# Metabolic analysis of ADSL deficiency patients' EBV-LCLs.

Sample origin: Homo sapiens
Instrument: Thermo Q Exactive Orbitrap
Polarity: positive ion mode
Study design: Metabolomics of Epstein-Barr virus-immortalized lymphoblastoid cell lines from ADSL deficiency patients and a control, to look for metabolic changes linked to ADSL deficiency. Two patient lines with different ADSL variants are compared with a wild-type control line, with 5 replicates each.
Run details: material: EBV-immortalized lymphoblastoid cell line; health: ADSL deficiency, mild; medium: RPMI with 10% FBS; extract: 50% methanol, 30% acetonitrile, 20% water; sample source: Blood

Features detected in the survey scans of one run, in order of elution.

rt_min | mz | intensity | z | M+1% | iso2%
7.73 | 128.107 | 1.0e5 | - | - | -
7.73 | 196.097 | 9.0e4 | - | - | -
7.73 | 162.984 | 8.0e4 | - | - | -
7.73 | 210.113 | 7.8e4 | - | - | -
7.73 | 250.138 | 7.2e4 | - | - | -
7.75 | 313.176 | 3.1e5 | - | - | -
7.75 | 162.097 | 1.8e5 | - | - | -
7.75 | 208.128 | 1.8e5 | - | - | -
7.75 | 220.177 | 8.0e4 | - | - | -
7.77 | 161.137 | 4.5e5 | - | - | -
7.77 | 146.123 | 1.8e5 | - | - | -
7.77 | 167.082 | 1.6e5 | - | - | -
7.77 | 335.158 | 1.6e5 | - | - | -
7.77 | 158.097 | 1.0e5 | - | - | -
7.77 | 146.099 | 1.0e5 | - | - | -
7.77 | 286.201 | 9.5e4 | - | - | -
7.77 | 184.097 | 9.4e4 | - | - | -
7.77 | 137.079 | 7.2e4 | - | - | -
7.79 | 212.084 | 1.5e5 | - | - | -
7.79 | 171.103 | 8.0e4 | - | - | -
7.81 | 139.050 | 1.7e5 | - | - | -
7.81 | 107.060 | 1.0e5 | - | - | -
7.81 | 165.102 | 7.9e4 | - | - | -
7.81 | 130.050 | 7.9e4 | - | - | -
7.81 | 98.071 | 7.4e4 | - | - | -
7.83 | 81.045 | 7.7e5 | - | - | -
7.83 | 211.144 | 1.5e5 | - | - | -
7.83 | 277.089 | 1.1e5 | - | - | -
7.83 | 145.134 | 1.0e5 | - | - | -
7.83 | 235.154 | 1.0e5 | - | - | -
7.83 | 221.138 | 9.6e4 | - | - | -
7.83 | 229.141 | 8.8e4 | - | - | -
7.83 | 151.087 | 8.2e4 | - | - | -
7.83 | 611.184 | 7.4e4 | - | - | -
7.85 | 98.984 | 2.6e5 | - | - | -
7.85 | 145.105 | 2.4e5 | - | - | -
7.85 | 280.165 | 1.4e5 | - | - | -
7.85 | 102.068 | 1.3e5 | - | - | -
7.85 | 180.159 | 1.1e5 | - | - | -
7.85 | 251.164 | 8.7e4 | - | - | -
7.85 | 70.065 | 8.1e4 | - | - | -
7.88 | 512.416 | 1.0e5 | - | - | -
7.88 | 87.044 | 8.7e4 | - | - | -
7.90 | 146.135 | 8.5e4 | - | - | -
7.90 | 211.108 | 7.8e4 | - | - | -
7.90 | 140.070 | 7.5e4 | - | - | -
7.92 | 315.981 | 8.0e4 | - | - | -
7.94 | 171.120 | 8.6e4 | - | - | -
7.94 | 172.170 | 7.2e4 | - | - | -
7.98 | 188.035 | 4.8e5 | - | - | -
7.98 | 149.027 | 3.0e5 | - | - | -
7.98 | 212.127 | 9.6e4 | - | - | -
7.98 | 140.070 | 9.0e4 | - | - | -
7.98 | 288.253 | 8.0e4 | - | - | -
8.00 | 210.017 | 1.9e5 | - | - | -
8.00 | 250.010 | 1.2e5 | - | - | -
8.00 | 188.027 | 8.8e4 | - | - | -
8.00 | 133.076 | 8.0e4 | - | - | -
8.02 | 206.072 | 8.2e4 | - | - | -
8.02 | 333.189 | 7.3e4 | - | - | -
8.04 | 284.134 | 7.7e4 | - | - | -
8.06 | 88.076 | 9.1e5 | - | - | -
8.06 | 139.050 | 1.6e5 | - | - | -
8.06 | 150.055 | 7.2e4 | - | - | -
8.09 | 201.087 | 8.6e4 | - | - | -
8.11 | 98.984 | 3.2e5 | - | - | -
8.11 | 247.079 | 1.9e5 | - | - | -
8.11 | 145.134 | 8.2e4 | - | - | -
8.11 | 483.409 | 7.7e4 | - | - | -
8.11 | 195.113 | 7.5e4 | - | - | -
8.11 | 143.107 | 7.4e4 | - | - | -
8.13 | 89.060 | 7.6e4 | - | - | -
8.13 | 181.097 | 7.4e4 | - | - | -
8.15 | 142.086 | 1.8e5 | - | - | -
8.15 | 283.175 | 9.8e4 | - | - | -
8.15 | 394.289 | 7.8e4 | - | - | -
8.15 | 168.102 | 7.3e4 | - | - | -
8.17 | 247.129 | 1.4e5 | - | - | -
8.17 | 182.118 | 8.1e4 | - | - | -
8.17 | 288.144 | 7.5e4 | - | - | -
8.17 | 162.985 | 7.3e4 | - | - | -
8.19 | 291.022 | 1.1e5 | - | - | -
8.21 | 268.154 | 8.1e4 | - | - | -
8.21 | 382.201 | 7.3e4 | - | - | -
8.21 | 226.180 | 7.3e4 | - | - | -
8.23 | 139.050 | 1.7e5 | - | - | -
8.23 | 269.040 | 1.2e5 | - | - | -
8.25 | 247.058 | 7.9e5 | - | - | -
8.25 | 163.054 | 1.1e5 | - | - | -
8.25 | 264.159 | 8.1e4 | - | - | -
8.28 | 102.128 | 3.8e5 | - | - | -
8.28 | 229.141 | 1.0e5 | - | - | -
8.28 | 423.183 | 9.2e4 | - | - | -
8.28 | 112.039 | 8.3e4 | - | - | -
8.28 | 252.159 | 7.8e4 | - | - | -
8.30 | 296.052 | 1.3e5 | - | - | -
8.30 | 156.102 | 1.3e5 | - | - | -
8.32 | 197.090 | 3.3e5 | - | - | -
8.32 | 343.234 | 1.9e5 | - | - | -
8.32 | 237.123 | 8.1e4 | - | - | -
